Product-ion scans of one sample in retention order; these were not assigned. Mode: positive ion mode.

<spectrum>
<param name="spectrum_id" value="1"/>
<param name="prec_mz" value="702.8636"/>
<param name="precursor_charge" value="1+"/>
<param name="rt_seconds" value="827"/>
<moz>226.952 158.964 90.977 362.927 294.939 430.914</moz>
<y>100 55 41 19 5 5</y>
</spectrum>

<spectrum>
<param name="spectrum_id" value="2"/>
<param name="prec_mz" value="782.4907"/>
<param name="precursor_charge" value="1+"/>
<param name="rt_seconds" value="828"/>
<moz>782.496 146.982 184.074 599.500 226.951 86.097 158.964 90.977 723.491 306.895 125.001 542.252 577.517 442.869</moz>
<y>100 10 10 6 6 5 4 4 4 3 2 1 1 1</y>
</spectrum>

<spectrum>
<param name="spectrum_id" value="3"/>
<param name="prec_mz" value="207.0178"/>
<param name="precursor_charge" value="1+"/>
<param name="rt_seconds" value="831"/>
<moz>115.964 133.975 184.002 165.991 165.114 116.972 156.991</moz>
<y>100 26 13 8 6 6 6</y>
</spectrum>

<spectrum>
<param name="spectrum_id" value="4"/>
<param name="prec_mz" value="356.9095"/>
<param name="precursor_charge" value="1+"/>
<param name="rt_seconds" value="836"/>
<moz>90.977 220.935 288.922</moz>
<y>100 83 35</y>
</spectrum>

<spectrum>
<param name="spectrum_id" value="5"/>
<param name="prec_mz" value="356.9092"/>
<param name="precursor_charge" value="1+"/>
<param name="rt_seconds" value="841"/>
<moz>90.977 220.935 288.922 287.886</moz>
<y>100 81 36 4</y>
</spectrum>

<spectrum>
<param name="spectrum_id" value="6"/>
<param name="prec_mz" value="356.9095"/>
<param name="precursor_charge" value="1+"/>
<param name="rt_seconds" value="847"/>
<moz>90.977 220.935 288.922</moz>
<y>100 75 36</y>
</spectrum>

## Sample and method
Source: Mus musculus
MS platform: Q Exactive
Study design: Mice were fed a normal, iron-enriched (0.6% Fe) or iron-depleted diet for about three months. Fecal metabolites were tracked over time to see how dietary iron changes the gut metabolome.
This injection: health: healthy; time: day 75; extract: methanol-water (4:1); method: C18 reverse phase, positive ESI, Q Exactive; treatment: iron-deficient diet; material: feces
Title: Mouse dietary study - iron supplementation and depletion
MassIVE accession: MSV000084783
